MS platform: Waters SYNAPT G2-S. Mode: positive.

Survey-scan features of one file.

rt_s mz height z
185 118.065 9.2e3 1
185 411.154 7.1e3 -
188 297.144 9.0e4 1
188 192.102 1.2e4 -
188 255.134 1.1e4 1
188 319.126 8.9e3 -
190 243.101 9.5e4 1
190 383.112 7.1e4 1
190 436.159 6.5e4 1
190 441.115 2.8e4 1
190 308.104 2.2e4 -
190 419.133 1.9e4 1
190 123.044 1.8e4 1
190 457.086 9.9e3 1
190 107.049 9.8e3 -
190 309.110 9.2e3 -
190 267.102 8.5e3 1
190 365.101 7.8e3 -
191 372.238 2.2e4 1
193 238.144 1.4e4 1
193 278.136 1.3e4 1
193 156.065 1.1e4 -
193 163.112 7.9e3 1
197 507.112 8.3e3 -
198 256.154 7.3e3 1
201 239.139 2.4e4 1
201 134.096 1.2e4 1
208 216.138 1.3e5 1
208 201.115 2.2e4 1
208 234.148 1.1e4 1
208 233.141 7.4e3 -
209 150.091 2.5e4 1
212 245.096 5.3e4 1
213 519.112 4.8e4 1
213 175.148 1.9e4 1
213 409.183 1.4e4 1
213 271.060 9.8e3 1
218 255.065 3.6e4 1
222 281.149 1.2e4 1
222 303.131 8.2e3 -
223 270.170 1.4e5 1
223 252.159 1.0e5 -
223 292.152 3.3e4 1
223 177.127 2.4e4 1
223 135.117 9.0e3 1
223 149.132 8.1e3 1
224 299.055 7.6e3 1
226 234.149 3.3e4 1
241 195.138 1.9e4 1
241 397.182 1.8e4 1
264 299.055 7.6e3 1
267 255.065 7.6e4 1
268 412.142 8.1e3 1
270 257.080 7.5e3 1
280 445.112 2.4e4 1
280 269.081 9.7e3 1
287 374.253 2.0e4 1
296 441.201 9.9e3 1
296 463.183 9.4e3 1
319 251.162 4.7e4 -
326 259.096 7.6e4 -
327 441.201 1.2e5 -
327 489.102 2.4e4 -
327 313.070 1.4e4 -
328 463.183 2.5e4 -
329 705.381 4.6e4 1
329 374.253 3.8e4 1
337 344.152 8.0e3 -
343 244.154 8.2e3 -
345 398.253 2.1e4 -
347 271.060 7.9e3 1
349 394.148 1.0e4 -
350 1097.725 9.7e4 -
350 1166.207 9.3e4 -
350 1166.144 8.1e4 -
350 1097.844 8.1e4 -
350 1166.395 8.0e4 -
350 1097.606 7.5e4 -
350 1097.900 6.3e4 -
350 1166.082 6.0e4 -
350 1166.458 6.0e4 -
350 1036.626 5.7e4 -
350 1097.959 5.5e4 1
350 933.164 2.2e4 -
350 933.266 2.2e4 -
351 1097.665 9.3e4 -
351 1097.783 8.5e4 -
351 982.332 4.5e4 -
351 1098.019 4.0e4 -
351 982.438 2.9e4 -
351 982.490 2.7e4 -
351 933.062 1.9e4 -
351 1038.961 1.3e4 -
351 1107.253 1.2e4 -
351 984.436 1.2e4 -
351 1099.897 1.2e4 -
351 1176.456 1.1e4 -
351 1039.017 1.0e4 -
351 1121.901 9.6e3 -
351 1038.852 9.5e3 -
351 1168.448 9.4e3 -
351 984.229 9.2e3 -
351 1107.371 8.6e3 -
351 981.961 8.6e3 -
351 1059.852 8.1e3 -
352 1101.486 1.1e5 -
352 1101.371 1.1e5 -
352 1101.430 1.0e5 -
352 1040.239 9.0e4 -
352 1170.144 8.9e4 -
352 1101.310 8.9e4 -
352 1170.207 8.6e4 -
352 1170.269 8.6e4 -
352 1101.251 8.2e4 -
352 1170.019 7.1e4 -
352 985.594 6.7e4 -
352 985.648 6.5e4 -
352 985.700 6.4e4 -
352 985.542 6.1e4 -
352 1101.194 5.8e4 -
352 985.489 5.8e4 -
352 985.436 4.5e4 -
352 1101.135 4.5e4 1
352 1169.895 4.2e4 2
352 1040.016 3.9e4 2
352 985.383 3.8e4 -
352 936.414 3.4e4 -
352 936.315 3.3e4 -
352 936.364 3.1e4 -
352 936.464 3.0e4 -
352 936.515 2.7e4 -
352 936.565 2.5e4 -
352 985.331 2.2e4 -
352 985.225 1.8e4 -
352 985.278 1.8e4 -
352 1168.891 1.7e4 -
352 891.728 1.3e4 -
352 1176.395 1.0e4 -
352 891.682 9.7e3 3
352 1107.195 8.9e3 -
352 1107.430 8.5e3 -
352 891.634 8.5e3 3
352 1045.739 8.1e3 1
352 1037.296 7.9e3 2
352 1059.740 7.7e3 -
352 1107.017 7.3e3 -
352 1176.770 7.2e3 -
353 1039.346 7.1e4 -
353 1100.545 7.0e4 -
353 1100.486 6.6e4 -
353 985.753 5.1e4 -
353 984.804 4.2e4 -
353 984.856 3.9e4 1
353 984.750 3.6e4 -
353 1100.309 3.5e4 -
353 1039.960 3.2e4 3
353 1169.639 3.0e4 -
353 1039.794 2.9e4 3
353 1101.017 2.6e4 1
353 1100.253 2.5e4 -
353 1168.955 2.5e4 2
353 1039.849 2.3e4 -
353 1169.766 2.1e4 -
353 984.594 2.0e4 -
353 936.615 1.9e4 -
353 935.762 1.9e4 2
353 1100.194 1.9e4 -
353 935.614 1.9e4 -
353 935.563 1.6e4 -
353 985.170 1.5e4 -
353 984.486 1.3e4 -
353 984.541 1.3e4 -
353 1107.311 9.4e3 -
353 935.364 9.3e3 -
353 1099.487 7.9e3 -
353 1176.642 7.4e3 -
353 1122.019 7.2e3 -
354 1169.328 8.6e4 1
354 1169.391 8.2e4 1
354 1101.780 7.6e4 -
354 1101.665 7.5e4 -
354 1100.604 7.2e4 1
354 1039.516 6.7e4 -
354 1100.663 6.6e4 -
354 1039.457 6.2e4 -
354 985.806 5.6e4 -
354 1169.141 4.8e4 -
354 1039.684 4.5e4 2
354 1170.643 4.2e4 -
354 984.908 4.2e4 1
354 1169.577 3.8e4 2
354 984.697 3.5e4 -
354 1039.736 3.5e4 3
354 984.962 3.5e4 1
354 1100.899 3.1e4 -
354 1169.016 3.1e4 -
354 1039.238 3.1e4 3
354 985.016 2.8e4 -
354 985.120 1.9e4 1
354 935.665 1.8e4 2
354 935.714 1.6e4 2
354 935.464 1.6e4 -
354 935.813 1.6e4 -
354 1102.077 1.4e4 -
354 891.105 9.7e3 -
354 935.966 8.7e3 -
354 1108.138 7.1e3 1
355 1170.705 3.4e4 -
355 1169.704 2.2e4 -
355 1170.832 2.0e4 -
355 986.070 1.6e4 -
355 936.762 1.2e4 -
355 935.411 8.2e3 2
355 1107.489 7.9e3 -
355 1171.016 7.3e3 -
359 1101.549 1.7e5 -
359 1040.348 1.5e5 -
359 1170.453 1.3e5 -
359 1170.584 1.3e5 -
359 1100.721 1.0e5 1
359 1039.403 9.6e4 -
359 1100.844 9.5e4 -
359 1040.682 8.0e4 -
359 1040.572 7.7e4 -
359 1170.760 7.6e4 -
359 1100.781 6.9e4 -
359 1169.075 6.5e4 -
359 1040.794 6.4e4 -
359 1040.738 5.6e4 -
359 1050.466 3.1e4 -
359 1179.512 2.9e4 -
359 1046.009 2.6e4 -
359 1176.518 2.2e4 -
359 935.860 2.0e4 -
359 1109.317 2.0e4 -
359 1110.198 2.0e4 -
359 1107.549 1.6e4 -
360 1100.367 1.0e5 -
360 1169.205 8.4e4 -
360 1039.627 7.1e4 -
360 1169.820 6.4e4 -
360 1166.770 5.9e4 -
360 1110.960 2.6e4 -
360 1108.199 2.2e4 -
360 1192.267 2.2e4 -
360 1111.018 2.0e4 -
361 1169.267 1.0e5 -
361 1181.523 3.5e4 2
361 1102.608 2.0e4 -
361 1164.045 1.7e4 -
361 1108.317 1.4e4 -
362 1181.740 7.0e4 -
362 1192.658 2.5e4 -
362 1170.956 1.5e4 -
363 1112.165 7.5e4 -
363 1181.833 5.7e4 -
363 1181.764 5.4e4 -
363 1182.150 3.4e4 -
365 1166.263 2.5e4 -
365 1123.853 1.3e4 -
366 1112.377 4.6e4 -
366 1097.482 2.2e4 -
366 1101.657 1.8e4 -
366 1101.892 1.6e4 -
367 1039.507 1.2e4 -
368 1040.789 9.3e3 -
369 1169.958 4.1e4 -
369 1101.838 1.8e4 -
369 1097.894 8.2e3 -
369 1119.957 7.2e3 -
370 1181.953 1.7e4 -
371 1040.293 2.8e4 -
371 1101.780 2.7e4 -
371 1097.776 1.5e4 -
371 1112.131 1.5e4 -
375 218.154 3.2e4 -
375 1050.796 7.5e3 -
376 1181.646 1.3e4 -
376 1170.383 1.2e4 -
376 1169.133 8.9e3 -
377 1170.514 2.3e4 -
377 1169.880 2.3e4 -
377 985.704 1.6e4 -
377 1097.722 1.4e4 -
378 1101.132 1.7e4 -
378 1036.845 1.5e4 -
378 1050.576 1.4e4 -
378 1100.489 1.2e4 1
378 1166.505 1.1e4 -
378 1169.580 1.1e4 -
378 1040.248 1.1e4 -
378 1112.138 7.1e3 -
380 1170.319 3.2e4 -
380 1101.301 2.9e4 -
380 1101.545 1.8e4 -
380 1112.029 1.2e4 -
380 1100.726 9.8e3 -
381 1100.308 1.8e4 -
381 1101.665 1.2e4 -
381 1112.256 9.3e3 -
382 1169.501 1.2e4 -
382 1170.077 1.1e4 -
383 1170.260 3.9e4 -
383 1040.180 2.2e4 -
383 1166.392 1.8e4 -
383 1040.399 1.8e4 -
383 1040.511 1.1e4 -
383 1036.957 8.4e3 -
383 1169.076 7.3e3 -
385 1101.783 1.6e4 -
385 1100.547 1.5e4 -
385 1101.209 1.3e4 -
385 1101.830 9.6e3 -
385 1039.623 7.9e3 -
385 1040.292 7.2e3 -
386 1097.959 1.4e4 -
386 982.227 1.2e4 -
386 1101.241 9.5e3 -
386 1100.442 9.0e3 -
386 1101.362 8.0e3 -
386 1112.419 7.9e3 -
386 985.746 7.6e3 -
386 1104.759 7.4e3 -
387 1101.423 2.0e4 -
387 1101.313 2.0e4 -
387 1170.458 1.3e4 -
387 1101.601 1.3e4 -
387 1170.326 8.2e3 -
391 269.080 1.1e4 -
391 1181.704 7.1e3 -
393 1170.447 1.4e4 -
393 1166.256 1.2e4 -
393 1170.777 1.2e4 -
393 1169.507 1.1e4 -
394 1112.313 1.0e4 -
394 1100.598 7.2e3 -
398 1101.626 9.0e3 -
398 1097.723 8.2e3 -
400 1101.418 1.1e4 -
400 1101.186 8.0e3 -
401 1181.769 8.1e3 -
405 1100.431 1.2e4 -
407 1040.345 7.5e3 -
410 943.525 3.9e4 1
419 240.232 1.0e4 -
435 230.248 1.7e4 -
438 346.168 1.2e4 1
444 453.166 9.6e3 -
454 337.104 1.5e4 -
458 354.285 1.4e4 1
463 304.300 2.2e4 -
464 258.279 1.1e4 1
476 332.331 2.8e4 1
476 478.292 1.3e4 -
477 520.339 2.3e5 1
480 332.331 7.0e4 1
487 332.331 3.2e5 1
487 365.136 9.8e3 1
488 402.357 1.9e4 1
490 421.232 2.2e4 -
490 399.250 1.9e4 -
491 496.339 2.2e5 1
491 489.208 1.2e4 1
491 518.321 1.1e4 -
491 505.182 1.0e4 -
491 644.456 9.5e3 1
491 688.483 7.1e3 1
492 284.331 3.1e4 1
492 335.125 1.1e4 -
492 351.099 7.7e3 -
493 600.430 1.1e4 1
493 556.404 7.3e3 1
497 326.378 2.4e4 -
498 522.354 3.0e4 1
500 482.359 2.7e4 1
502 360.362 2.5e4 1
509 360.362 1.1e5 1
511 430.388 1.5e4 1
525 512.415 1.1e4 1
525 556.441 9.0e3 1
526 468.389 1.0e4 1
526 524.370 9.0e3 -
526 407.336 7.4e3 1
527 363.310 9.7e3 -
530 269.099 1.1e4 1
542 526.430 7.6e3 1
543 377.325 8.3e3 1
543 421.352 7.3e3 1
557 726.534 7.2e3 1
558 682.508 8.6e3 1
559 391.341 8.4e3 1
582 535.399 7.5e3 1
586 550.628 5.1e4 1
599 413.266 2.2e4 1
599 429.240 1.8e4 1
599 393.297 1.7e4 -
622 615.453 7.3e3 2
631 441.297 8.9e3 1
631 457.271 8.1e3 1
641 826.624 7.9e3 1
